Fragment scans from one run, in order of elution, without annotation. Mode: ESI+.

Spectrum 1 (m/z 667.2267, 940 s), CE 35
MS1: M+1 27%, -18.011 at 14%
325.1005   0.22
386.2575   0.20
418.9808   0.33
463.3481   0.24
486.4193   0.59
487.1396   1.00
622.5390   0.43
649.0827   0.27

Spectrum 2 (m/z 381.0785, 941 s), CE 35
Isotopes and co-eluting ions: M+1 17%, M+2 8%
197.0387   0.19
220.1360   1.00
251.1245   0.36
277.9897   0.20
311.8110   0.20
360.2271   0.29
363.4312   0.19
364.4167   0.45
365.6960   0.39
373.3198   0.74

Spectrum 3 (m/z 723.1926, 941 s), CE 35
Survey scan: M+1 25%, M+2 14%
275.2468   0.11
338.0277   0.13
359.0812   0.53
380.9857   0.29
383.4401   0.48
514.3451   0.17
591.4549   0.36
627.2160   1.00
665.9947   0.15
687.1736   0.38

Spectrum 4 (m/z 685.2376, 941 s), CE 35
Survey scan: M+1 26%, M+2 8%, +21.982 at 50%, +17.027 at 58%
270.0785   0.31
325.6226   0.27
496.1189   0.17
545.5808   1.00

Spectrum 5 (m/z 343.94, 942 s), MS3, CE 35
101.6119   0.15
201.8623   1.00
315.3383   0.15

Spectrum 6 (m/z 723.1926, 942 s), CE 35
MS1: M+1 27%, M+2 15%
381.1757   1.00
413.4024   0.33
471.7133   0.37
543.0517   0.57
551.2175   0.19
626.1622   0.24

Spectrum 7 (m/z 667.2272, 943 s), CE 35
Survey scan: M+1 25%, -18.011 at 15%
324.6550   0.21
343.2273   0.36
383.7555   0.23
424.2567   0.22
486.5156   0.47
487.2264   0.31
504.7489   0.18
569.0739   0.15
648.9470   1.00

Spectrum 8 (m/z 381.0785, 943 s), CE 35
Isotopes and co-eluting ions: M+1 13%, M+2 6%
202.7997   0.05
215.8820   0.05
219.9123   1.00
277.9982   0.10
340.1137   0.07
363.2118   0.25

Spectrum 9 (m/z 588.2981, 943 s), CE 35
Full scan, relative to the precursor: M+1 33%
356.3792   0.05
374.3205   0.07
384.1266   0.55
402.1711   1.00
544.2000   0.17

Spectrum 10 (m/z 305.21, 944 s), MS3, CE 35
184.9815   0.06
245.2001   1.00
275.0532   0.04

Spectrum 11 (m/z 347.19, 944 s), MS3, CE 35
167.0666   0.15
185.0573   0.30
203.1142   1.00
253.5407   0.76
257.1698   0.10
317.2242   0.16

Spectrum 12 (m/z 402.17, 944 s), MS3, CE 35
303.2012   0.07
356.0825   0.05
367.3338   0.03
374.4861   0.07
384.0330   1.00

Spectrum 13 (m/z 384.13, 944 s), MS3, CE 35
285.0417   1.00
339.4194   0.06
356.1938   0.65
366.3084   0.66
367.4858   0.07

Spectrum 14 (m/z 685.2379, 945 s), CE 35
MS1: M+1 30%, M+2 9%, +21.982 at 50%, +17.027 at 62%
242.7925   0.16
344.2277   0.59
486.7766   0.49
488.0709   0.55
504.8514   0.53
544.1373   0.56
650.1251   1.00
667.8204   0.29

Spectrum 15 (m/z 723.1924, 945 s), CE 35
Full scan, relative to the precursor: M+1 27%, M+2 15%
381.4291   1.00
382.2812   0.31
504.3002   0.47
551.9844   0.52
553.0132   0.60
618.9504   0.96
634.0659   0.41
641.3591   0.29
691.2186   0.08
692.5663   0.09

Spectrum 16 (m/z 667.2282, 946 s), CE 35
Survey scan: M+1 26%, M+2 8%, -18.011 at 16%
324.8562   0.11
458.7697   0.11
486.8187   1.00
504.8234   0.05
509.3723   0.11
569.3616   0.05
621.2777   0.45
648.9335   0.23

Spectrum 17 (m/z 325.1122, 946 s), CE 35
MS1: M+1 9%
162.8083   0.11
212.2038   0.08
268.1962   1.00
269.2239   0.55
307.0699   0.04

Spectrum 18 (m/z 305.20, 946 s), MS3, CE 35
203.1862   0.04
245.0477   1.00
275.0807   0.07

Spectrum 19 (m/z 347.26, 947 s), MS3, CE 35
185.0360   1.00
202.9630   0.70
242.7532   0.20
265.4912   0.65
317.1032   0.70
319.0884   0.22
329.2642   0.43

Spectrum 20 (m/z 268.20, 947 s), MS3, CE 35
212.0694   1.00
213.0360   0.04
252.1268   0.06
253.0475   0.04

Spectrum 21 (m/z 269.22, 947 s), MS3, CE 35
211.9164   0.16
213.1261   1.00
253.5419   0.07

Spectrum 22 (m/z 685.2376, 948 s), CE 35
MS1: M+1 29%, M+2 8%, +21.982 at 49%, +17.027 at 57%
288.8985   0.48
324.7321   0.29
343.1256   0.21
453.5173   0.50
505.8651   0.16
622.5593   0.28
649.9667   0.31
668.2436   1.00

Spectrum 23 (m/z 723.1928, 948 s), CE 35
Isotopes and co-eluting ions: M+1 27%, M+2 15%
381.1896   0.57
602.9814   0.90
663.8273   1.00

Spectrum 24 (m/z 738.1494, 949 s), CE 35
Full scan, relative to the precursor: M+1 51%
379.3516   0.09
396.0374   0.12
438.2142   0.16
456.1934   1.00
557.8555   0.05
618.1670   0.04
648.0145   0.04
720.5947   0.07

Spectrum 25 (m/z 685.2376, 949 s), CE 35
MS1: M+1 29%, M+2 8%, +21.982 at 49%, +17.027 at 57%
324.3051   0.51
345.2087   0.18
367.1090   0.11
469.1596   0.13
565.2713   0.22
669.0026   1.00

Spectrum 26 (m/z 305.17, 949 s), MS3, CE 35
203.3448   0.13
245.1348   1.00
275.3498   0.10
287.0326   0.11
288.2837   0.09

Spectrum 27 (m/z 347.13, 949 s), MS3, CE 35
203.0772   0.53
281.2372   1.00
317.2168   0.78

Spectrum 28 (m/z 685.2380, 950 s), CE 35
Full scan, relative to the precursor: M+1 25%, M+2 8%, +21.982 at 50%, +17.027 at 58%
271.1777   0.65
342.8912   1.00
650.1973   0.64
667.9677   0.73

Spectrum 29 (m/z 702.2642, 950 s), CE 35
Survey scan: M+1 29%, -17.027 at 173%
453.3864   0.70
622.7847   1.00

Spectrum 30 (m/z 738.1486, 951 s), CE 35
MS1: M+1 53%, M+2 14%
396.1186   0.14
438.0659   0.04
456.1232   1.00
552.1680   0.06
678.7483   0.11
720.0992   0.04

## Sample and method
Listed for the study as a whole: food metagenome, blank sample
Acquired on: LTQ-FT (Thermo Fisher Scientific)
Sample: food: Yogurt; organism: food metagenome
Title: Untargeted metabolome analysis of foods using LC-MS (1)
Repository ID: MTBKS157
